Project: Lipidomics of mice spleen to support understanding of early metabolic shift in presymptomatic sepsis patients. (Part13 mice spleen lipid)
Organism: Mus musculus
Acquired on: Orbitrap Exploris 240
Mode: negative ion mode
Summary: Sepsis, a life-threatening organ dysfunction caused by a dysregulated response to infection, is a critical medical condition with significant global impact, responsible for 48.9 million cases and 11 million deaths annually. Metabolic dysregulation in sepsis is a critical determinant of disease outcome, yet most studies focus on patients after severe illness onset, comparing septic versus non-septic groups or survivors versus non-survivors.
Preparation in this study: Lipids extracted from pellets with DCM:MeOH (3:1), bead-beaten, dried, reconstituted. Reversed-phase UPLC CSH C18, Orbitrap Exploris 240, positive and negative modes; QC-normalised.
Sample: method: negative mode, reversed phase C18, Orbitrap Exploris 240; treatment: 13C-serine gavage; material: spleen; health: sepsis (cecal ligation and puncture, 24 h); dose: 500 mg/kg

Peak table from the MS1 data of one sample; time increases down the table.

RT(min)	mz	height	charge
6.66	227.894	2.7e5	-
6.66	241.946	2.7e5	-
6.66	231.918	2.2e5	-
6.66	624.205	2.2e5	-
6.66	343.994	2.1e5	-
6.66	307.937	2.1e5	-
6.66	579.224	1.5e5	-
6.67	311.169	7.8e5	1
6.67	325.184	6.9e5	1
6.67	242.943	5.6e5	-
6.67	288.936	4.3e5	1
6.67	339.200	4.0e5	1
6.67	599.228	3.9e5	-
6.67	887.671	3.3e5	1
6.67	560.211	3.2e5	1
6.67	248.960	3.1e5	-
6.67	297.153	2.8e5	-
6.67	954.123	2.5e5	1
6.67	563.334	2.4e5	1
6.67	609.257	2.2e5	-
6.67	597.304	2.0e5	-
6.67	554.222	2.0e5	-
6.67	265.148	1.9e5	-
6.67	248.849	1.8e5	-
6.67	502.859	1.7e5	-
6.67	291.200	1.6e5	-
6.67	531.238	1.5e5	-
6.67	574.361	1.5e5	-
6.67	576.864	1.3e5	-
6.67	598.230	1.2e5	-
6.67	519.327	1.2e5	1
6.68	225.897	9.4e5	-
6.68	421.226	8.8e5	1
6.68	531.350	8.1e5	1
6.68	610.254	7.7e5	1
6.68	545.346	5.0e5	1
6.68	217.866	4.8e5	-
6.68	486.280	4.3e5	1
6.68	229.921	3.4e5	-
6.68	514.275	3.1e5	1
6.68	485.273	3.1e5	-
6.68	544.350	3.0e5	-
6.68	931.678	2.9e5	1
6.68	575.357	2.7e5	1
6.68	953.121	2.3e5	-
6.68	880.214	1.9e5	-
6.68	940.573	1.8e5	1
6.68	530.353	1.7e5	-
6.68	604.220	1.6e5	-
6.68	252.927	1.5e5	-
6.69	590.333	5.9e5	-
6.69	530.270	3.1e5	1
6.69	239.903	1.8e5	-
6.69	277.184	1.4e5	-
6.69	248.900	1.3e5	-
6.69	620.282	1.3e5	-
6.69	226.966	1.3e5	-
6.70	877.128	1.7e5	-
6.71	737.536	4.7e5	1
6.71	878.215	3.4e5	-
6.71	885.548	2.3e5	1
6.71	878.127	1.6e5	-
6.71	879.125	1.5e5	-
6.71	967.174	1.4e5	1
6.71	297.047	1.1e5	-
6.72	764.555	2.1e5	1
6.73	352.853	5.6e5	-
6.73	828.095	5.5e5	1
6.73	976.133	2.1e5	-
6.74	892.488	2.4e5	1
6.74	960.476	1.1e5	1
6.75	883.539	3.4e5	1
6.75	945.510	3.1e5	1
6.75	799.525	2.2e5	-
6.75	1013.495	1.7e5	1
6.75	831.527	1.4e5	1
6.75	1007.479	1.1e5	-
6.76	877.523	6.8e5	1
6.76	491.359	2.2e5	-
6.76	805.524	1.6e5	1
6.76	863.535	1.2e5	1
6.78	727.107	7.0e5	1
6.78	827.564	1.1e5	-
6.79	962.080	2.4e5	1
6.79	855.132	1.3e5	1
6.80	909.550	8.4e5	1
6.80	933.126	2.8e5	1
6.80	952.051	1.6e5	1
6.80	967.104	1.1e5	-
6.81	948.178	1.5e5	-
6.81	271.921	1.4e5	-
6.81	968.102	1.4e5	1
6.82	252.997	1.8e5	-
6.82	986.534	1.8e5	1
6.82	902.523	1.2e5	-
6.83	803.104	6.0e5	-
6.83	738.507	5.2e5	1
6.83	805.104	4.1e5	-
6.83	980.517	3.9e5	1
6.83	840.531	2.7e5	1
